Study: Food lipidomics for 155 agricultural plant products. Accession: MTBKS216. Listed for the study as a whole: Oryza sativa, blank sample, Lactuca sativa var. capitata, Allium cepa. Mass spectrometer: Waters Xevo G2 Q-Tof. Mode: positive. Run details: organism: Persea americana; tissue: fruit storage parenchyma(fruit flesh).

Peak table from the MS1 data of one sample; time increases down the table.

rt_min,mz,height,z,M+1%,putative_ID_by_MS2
0.26,224.1288,9.5e3,1,21,
0.26,118.0872,6.7e3,-,-,
0.26,138.0559,6.3e3,-,-,
0.27,136.0629,7.8e3,-,-,
0.28,226.0851,4.8e3,-,-,
0.29,158.1185,4.2e3,-,-,
0.30,210.1104,7.9e3,-,-,
0.31,170.1186,2.1e4,1,9,
0.31,172.1338,1.9e4,1,11,
0.31,188.1290,7.6e3,-,-,
0.31,155.1074,4.4e3,-,-,
0.34,195.1384,2.1e4,1,15,
0.34,198.1494,7.4e3,1,17,
0.34,247.1325,4.5e3,1,19,
0.36,200.1649,7.1e3,1,16,
0.36,230.1751,6.5e3,-,-,
0.37,212.1651,8.5e3,1,18,
0.40,214.1807,1.3e4,1,16,
0.42,226.1807,6.6e4,1,16,
0.42,244.1914,4.6e4,1,15,
0.47,228.1963,4.3e4,1,18,
0.70,317.2472,6.0e3,-,-,
0.80,430.3154,1.2e4,-,-,
0.82,435.2714,6.8e3,-,-,
0.84,451.2658,5.4e3,1,25,
0.85,446.3098,1.6e4,1,24,
0.96,231.2119,4.8e3,1,22,
0.98,285.2421,1.9e4,1,15,
0.98,267.2319,1.7e4,1,18,
0.98,249.2220,1.3e4,-,-,
0.98,135.1181,9.4e3,1,6,
0.98,149.1339,8.6e3,-,-,
0.98,591.4595,6.0e3,1,47,
1.00,307.2248,4.1e4,1,18,C19H31O3+
1.00,231.2105,7.1e3,1,15,
1.00,277.2534,5.3e3,-,-,
1.04,338.2320,1.5e4,1,22,
1.04,321.2062,7.6e3,-,-,
1.04,347.2186,6.5e3,-,-,
1.11,319.2623,1.9e4,-,-,
1.14,321.2780,1.8e4,1,15,
1.14,417.2607,1.8e4,-,-,
1.14,393.2614,8.4e3,-,-,
1.14,355.2842,4.8e3,1,28,
1.14,281.2273,4.5e3,-,-,
1.18,359.2572,3.2e4,1,24,
1.18,377.2673,3.1e4,1,27,
1.18,299.2366,2.7e4,-,-,
1.18,233.1537,1.5e4,1,17,
1.18,217.1954,7.5e3,-,-,
1.21,309.2416,8.8e5,1,19,
1.21,267.2315,1.5e5,1,19,
1.21,249.2210,1.4e5,-,-,
1.21,327.2521,9.8e4,1,19,C19H35O4+
1.21,231.2109,3.6e4,-,-,
1.21,149.1327,3.5e4,1,12,
1.21,291.2313,3.1e4,-,-,
1.21,675.4788,3.1e4,1,40,
1.21,433.2540,2.7e4,1,26,
1.21,121.1017,1.7e4,1,8,
1.21,315.2313,1.5e4,1,22,
1.21,247.2057,1.1e4,-,-,
1.21,123.1174,6.9e3,-,-,
1.21,175.1484,6.1e3,-,-,
1.21,189.1634,4.9e3,-,-,
1.21,375.2506,4.5e3,1,23,
1.21,469.3250,4.4e3,-,-,
1.24,349.2342,8.3e4,1,21,
1.24,135.1173,4.4e4,-,-,
1.24,428.2980,1.9e4,1,30,
1.24,109.1017,1.2e4,-,-,
1.31,301.2518,5.2e4,1,22,
1.31,419.2754,3.1e4,1,26,
1.31,279.1589,5.9e3,-,-,
1.31,263.2376,4.7e3,-,-,
1.31,149.0233,4.5e3,-,-,
1.34,430.3150,1.9e5,1,27,
1.34,379.2827,1.7e5,1,27,C23H39O4+
1.34,235.1693,9.0e4,1,16,
1.34,317.2462,6.4e4,1,22,
1.34,414.3198,1.9e4,1,26,
1.34,361.2721,1.9e4,1,26,
1.34,283.2418,1.7e4,1,20,
1.34,395.2781,1.7e4,1,29,
1.34,412.3053,1.7e4,-,-,
1.34,303.2676,1.7e4,1,23,
1.34,842.5973,8.0e3,-,-,
1.34,471.3410,7.7e3,-,-,
1.34,343.2611,5.7e3,-,-,
1.34,245.2238,5.2e3,-,-,
1.38,195.1381,6.3e4,1,14,
1.38,435.2696,4.2e4,1,27,
1.38,451.2420,5.8e3,-,-,
1.38,444.3329,5.5e3,-,-,
1.38,437.2848,4.3e3,-,-,
1.41,307.2222,4.6e3,-,-,
1.44,267.2309,1.5e4,1,19,
1.48,386.2881,1.1e5,1,25,C21H40NO5+
1.48,309.2414,7.3e4,1,22,
1.48,249.2218,1.0e4,-,-,
1.48,135.1169,4.4e3,-,-,
1.51,351.2518,1.3e5,1,24,
1.51,369.2623,6.7e4,1,25,C21H37O5+
1.51,391.2435,2.7e4,1,17,
1.51,291.2300,7.3e3,-,-,
1.51,400.3039,5.5e3,-,-,
1.54,375.3086,5.9e3,1,12,
1.57,319.2619,3.3e4,1,22,
1.60,269.2468,1.6e5,1,20,
1.60,317.2463,3.5e4,1,19,
1.60,414.3198,3.4e4,1,24,
1.60,417.2594,2.3e4,1,22,
1.60,251.2367,2.2e4,-,-,
1.60,247.2053,2.0e4,-,-,
1.60,299.2362,1.5e4,1,21,
1.60,377.2681,1.2e4,-,-,
1.60,381.2986,1.2e4,1,28,
1.60,397.2929,1.2e4,1,25,
1.60,472.3253,8.3e3,-,-,
1.60,359.2572,8.0e3,-,-,
1.60,474.3438,7.3e3,-,-,
1.60,421.2911,6.1e3,1,30,
1.60,395.2780,5.1e3,-,-,
1.64,309.2409,1.1e5,1,20,
1.64,340.2474,7.9e4,-,-,
1.64,231.2104,3.1e4,-,-,
1.64,349.2334,2.5e4,1,19,
1.64,135.1170,1.3e4,-,-,
1.64,324.2246,1.1e4,-,-,
1.64,149.1324,6.7e3,-,-,
1.64,426.2852,5.5e3,-,-,
1.64,321.2776,4.8e3,-,-,
1.67,249.2210,9.9e3,-,-,
1.67,327.2516,9.6e3,-,-,
1.67,520.3395,4.8e3,-,-,
1.67,285.2404,4.5e3,-,-,
1.70,333.2410,2.1e4,1,23,
1.72,433.2551,1.7e4,1,26,
1.72,411.2714,1.2e4,-,-,
1.75,353.2664,9.1e3,-,-,
1.75,393.2594,8.0e3,1,29,
1.79,399.3091,7.5e3,-,-,
1.80,428.2994,5.5e4,-,-,
1.84,249.2212,1.2e5,1,19,
1.84,267.2315,2.2e4,-,-,
1.84,344.2784,1.8e4,-,-,
1.84,349.2347,9.7e3,1,22,
1.84,327.2527,8.6e3,1,17,
1.87,311.2578,2.1e6,1,20,C19H35O3+
1.87,329.2682,2.5e5,1,22,
1.87,251.2371,1.5e5,1,20,
1.87,233.2267,1.4e5,1,19,C17H29+
1.87,351.2503,1.2e5,1,22,
1.87,273.2211,8.3e4,1,20,
1.87,679.5099,8.2e4,1,40,
1.87,293.2473,7.0e4,1,23,
1.87,295.2631,4.5e4,1,21,
1.87,135.1179,2.4e4,-,-,
1.87,137.1336,2.4e4,-,-,
1.87,504.3230,2.0e4,-,-,
1.87,333.2417,1.7e4,-,-,
1.87,151.1493,1.7e4,-,-,
1.87,123.1181,1.6e4,1,4,
1.87,291.2316,1.6e4,1,29,
1.87,121.1026,1.6e4,-,-,
1.87,414.3203,1.3e4,1,21,
1.87,149.1331,1.3e4,-,-,
1.87,109.1024,1.1e4,-,-,
1.87,373.2348,1.0e4,-,-,
1.87,163.1490,7.6e3,-,-,
1.87,191.1807,7.3e3,-,-,
1.87,657.5289,6.9e3,-,-,
1.87,419.2766,6.3e3,1,14,
1.87,177.1641,6.1e3,-,-,
1.87,111.1178,6.1e3,-,-,
1.87,367.2238,5.6e3,1,25,
1.87,664.5388,4.9e3,1,19,
1.87,193.1961,4.4e3,-,-,
1.90,269.2475,1.4e5,1,19,
1.90,313.2695,4.5e4,1,25,
1.90,522.3537,2.9e4,-,-,LPC 18:1; C26H52NO7P [M+H]+
1.90,386.2890,1.7e4,-,-,
1.90,346.2943,1.5e4,1,23,
1.90,470.3115,1.2e4,-,-,
1.94,309.2414,2.0e4,1,19,
1.94,369.2626,5.8e3,-,-,
1.97,299.2366,2.0e4,1,18,
1.97,399.2501,8.5e3,-,-,
2.06,359.2548,3.7e4,1,22,
2.10,388.3038,3.3e5,1,24,
2.10,311.2572,2.7e5,1,22,
2.10,370.2935,5.6e4,-,-,
2.10,352.2834,2.2e4,-,-,
2.10,219.2113,2.1e4,-,-,
2.10,245.2262,2.1e4,1,20,
2.10,257.2263,1.9e4,1,21,
2.10,317.2469,1.0e4,1,25,
2.10,197.1532,6.7e3,-,-,
2.10,113.0605,5.5e3,-,-,
2.10,713.5310,4.3e3,-,-,
2.13,353.2673,3.7e5,1,25,C21H37O4+
2.13,277.2516,3.4e5,1,22,
2.13,337.2723,1.1e5,1,23,
2.13,355.2815,7.3e4,-,-,
2.13,377.2646,4.8e4,1,22,
2.13,393.2591,2.1e4,-,-,
2.13,233.2268,1.6e4,-,-,
2.13,747.5345,9.4e3,-,-,
2.13,729.5236,6.9e3,1,42,
2.13,745.5185,6.2e3,-,-,
2.13,373.2868,6.2e3,1,14,
2.16,275.2362,5.0e5,1,21,
2.16,293.2465,1.0e5,1,23,
2.16,297.2779,8.2e4,1,23,
2.16,335.2569,7.8e4,1,26,
2.16,375.2487,5.3e4,1,23,
2.16,295.2617,3.8e4,-,-,
2.16,315.2880,3.5e4,1,20,
2.16,259.2417,3.1e4,1,21,
2.16,251.2368,1.5e4,-,-,
2.16,261.2573,1.4e4,-,-,
2.16,727.5088,1.2e4,-,-,
2.16,411.3188,4.4e3,-,-,
2.20,313.2731,1.3e5,-,-,
2.20,368.2783,3.9e4,-,-,
2.20,351.2521,1.3e4,-,-,
2.23,739.5479,8.2e3,-,-,
2.23,289.2528,7.9e3,-,-,
2.27,301.2512,3.0e6,1,25,C21H33O+
2.27,379.2819,1.8e6,1,24,C23H39O4+
2.27,361.2715,9.4e5,1,25,C23H37O3+
2.27,319.2612,5.4e5,1,22,C21H35O2+
2.27,321.2769,5.1e5,1,22,C21H37O2+
2.27,219.2101,1.5e5,1,17,
2.27,283.2405,1.1e5,1,24,
2.27,245.2253,5.9e4,1,19,
2.27,780.5431,4.2e4,1,31,
2.27,165.1266,3.9e4,-,-,
2.27,437.3334,2.4e4,-,-,
2.27,205.1584,1.9e4,-,-,
2.27,135.1166,1.8e4,1,8,
2.27,273.2564,1.3e4,-,-,
2.27,121.1013,1.2e4,-,-,
2.27,175.1475,1.1e4,-,-,
2.27,187.1475,9.3e3,-,-,
2.27,189.1634,8.6e3,-,-,
2.27,177.1271,7.9e3,-,-,
2.27,161.1317,7.0e3,-,-,
2.27,199.1463,6.6e3,-,-,
2.27,151.1115,6.6e3,-,-,
2.27,123.1167,6.4e3,-,-,
2.27,137.1329,6.3e3,1,11,
2.27,163.1483,6.0e3,-,-,
2.27,147.1171,5.9e3,-,-,
2.27,179.1426,5.9e3,-,-,
2.27,185.1321,4.9e3,-,-,
2.27,109.1016,4.5e3,-,-,
2.27,197.1525,4.2e3,-,-,
2.30,396.3083,3.8e5,1,26,
2.30,394.2928,2.5e5,-,-,
2.30,401.2641,1.1e5,1,26,
2.30,305.2820,4.5e4,-,-,
2.30,287.2713,3.4e4,-,-,
2.30,343.2607,3.3e4,-,-,
2.30,364.2857,1.4e4,-,-,
2.30,149.1326,9.1e3,-,-,
2.30,741.5601,8.9e3,-,-,
2.30,359.2575,8.4e3,1,25,
2.30,257.2252,7.6e3,-,-,
2.30,173.1315,6.5e3,-,-,
2.30,189.1276,5.9e3,-,-,
2.30,410.3215,5.8e3,1,27,
2.30,191.1783,5.5e3,-,-,
2.30,231.2105,5.4e3,-,-,
2.30,213.1621,4.9e3,-,-,
2.30,217.1946,4.8e3,1,15,
2.30,133.1012,4.7e3,-,-,
2.30,177.1637,4.6e3,-,-,
2.34,414.3192,9.0e4,-,-,
2.34,377.2652,4.3e4,-,-,
2.34,297.2774,3.8e4,-,-,
2.37,372.3088,1.1e5,1,25,C21H42NO4+
2.40,339.2875,5.8e5,1,23,C21H39O3+
2.40,357.2980,9.9e4,-,-,
2.40,412.3036,1.4e4,-,-,
2.40,280.2700,5.9e3,-,-,
2.43,313.2727,9.6e3,-,-,
2.48,303.2678,4.2e6,1,29,
2.48,398.3248,3.6e6,-,-,C23H44NO4+
2.48,321.2770,1.2e6,1,22,C21H37O2+
2.48,277.2512,6.6e5,1,21,
2.48,363.2874,5.3e5,1,25,C23H39O3+
2.48,285.2563,4.6e5,1,22,C21H33+
2.48,403.2800,1.6e5,1,24,C23H40NaO4+
2.48,400.3329,1.5e5,1,13,
2.48,247.2412,1.1e5,1,18,
2.48,181.1217,6.6e4,-,-,
2.48,345.2772,5.6e4,1,24,
2.48,121.1010,5.5e4,1,8,
2.48,265.2515,4.2e4,-,-,
2.48,303.4968,4.2e4,-,-,
2.48,177.1271,4.0e4,-,-,
2.48,145.1007,2.1e4,-,-,
2.48,187.1476,1.6e4,-,-,
2.48,757.5564,1.4e4,1,48,
2.48,439.3518,1.4e4,-,-,
2.48,147.1168,1.3e4,-,-,
2.48,173.1326,1.2e4,-,-,
2.48,151.1476,1.2e4,-,-,
2.48,419.2538,1.2e4,-,-,
2.48,201.1627,1.2e4,1,13,
2.48,159.1165,1.2e4,-,-,
2.48,189.1632,1.1e4,-,-,
2.48,275.2729,1.1e4,-,-,
2.48,203.1783,9.7e3,1,20,
2.48,137.0955,9.0e3,-,-,
2.48,133.1009,8.7e3,-,-,
2.48,165.1633,8.6e3,1,13,
2.48,207.1748,7.6e3,-,-,
2.48,161.1325,7.3e3,1,15,
2.48,163.1481,7.2e3,1,14,
2.48,215.1788,7.0e3,-,-,
2.48,175.1478,6.7e3,-,-,
2.48,109.1003,6.5e3,-,-,
2.48,123.1163,6.5e3,-,-,
2.48,151.1114,6.3e3,-,-,
2.48,440.3688,5.2e3,-,-,
2.48,193.1599,5.2e3,-,-,
2.48,205.1589,4.6e3,-,-,
2.48,179.1786,4.5e3,-,-,
2.48,169.1218,4.3e3,-,-,
2.51,365.3026,5.0e5,1,26,C23H41O3+
2.51,355.2825,2.2e5,1,24,
2.51,383.3128,1.8e5,1,25,
2.51,295.2616,1.1e5,1,22,
2.51,306.2849,1.0e5,-,-,
2.51,370.2935,8.2e4,-,-,
2.51,337.2720,7.1e4,-,-,
2.51,287.2715,6.4e4,1,22,
2.51,261.2568,6.1e4,1,23,
2.51,353.2667,2.7e4,-,-,
2.51,421.2893,1.8e4,-,-,
2.51,785.5865,1.7e4,-,-,
2.51,303.2150,1.7e4,-,-,
2.51,135.1163,1.3e4,-,-,
2.51,759.5721,1.2e4,-,-,
2.51,347.2915,1.1e4,-,-,
2.51,149.1318,9.0e3,-,-,
2.51,191.1788,7.7e3,-,-,
2.51,205.1941,7.1e3,-,-,
2.51,137.1328,6.6e3,-,-,
2.54,438.3196,3.2e5,-,-,
2.54,323.2920,1.2e5,1,20,
2.54,405.2949,4.2e4,1,27,
2.54,787.6037,1.3e4,-,-,
2.54,479.3474,5.7e3,-,-,
2.58,423.3095,5.1e3,-,-,
2.61,381.2982,5.8e5,1,25,
2.61,325.3080,5.9e4,-,-,
2.61,783.5722,5.7e4,1,50,
2.61,416.3353,5.4e4,1,26,
2.61,778.6186,1.4e4,-,-,
2.61,289.2863,8.8e3,-,-,
2.67,279.2668,8.8e5,1,21,
2.67,374.3245,1.6e5,-,-,C21H44NO4+
2.67,297.2776,1.0e5,1,20,
2.67,357.2984,1.0e5,-,-,
2.67,379.2807,5.8e4,1,25,
2.67,456.3301,4.2e4,-,-,
2.67,361.2724,2.5e4,-,-,
2.67,803.5973,5.6e3,-,-,
2.71,341.3032,9.7e5,1,23,C21H41O3+
2.71,440.3348,6.4e5,1,28,C25H46NO5+
2.71,442.3499,2.2e5,1,26,
2.71,359.3136,1.7e5,-,-,C21H43O4+
2.71,407.3132,1.2e5,1,27,
2.71,425.3240,1.0e5,-,-,
2.71,281.2812,3.5e4,1,16,
2.71,447.3060,2.1e4,-,-,
2.71,263.2731,1.5e4,-,-,
2.71,347.2930,8.3e3,-,-,
2.71,111.1175,4.8e3,-,-,
2.75,414.3193,2.6e4,1,29,
2.75,394.2929,6.0e3,-,-,
2.75,291.2684,5.5e3,-,-,
2.75,352.2834,5.2e3,-,-,
2.78,305.2825,1.1e6,1,21,
2.78,400.3399,5.1e5,1,26,C23H46NO4+
2.78,323.2929,1.3e5,1,26,
2.78,383.3134,1.2e5,-,-,
2.78,787.6011,4.0e4,-,-,
2.81,367.3185,2.2e5,1,27,
2.81,405.2959,7.4e4,1,26,
2.81,385.3284,5.3e4,1,23,
2.81,789.6169,2.6e4,1,46,
2.81,482.3460,1.7e4,-,-,
2.85,325.3080,3.2e4,1,21,
2.85,289.2883,6.0e3,-,-,
2.88,380.3146,4.0e4,-,-,
2.88,317.2463,3.9e4,1,25,
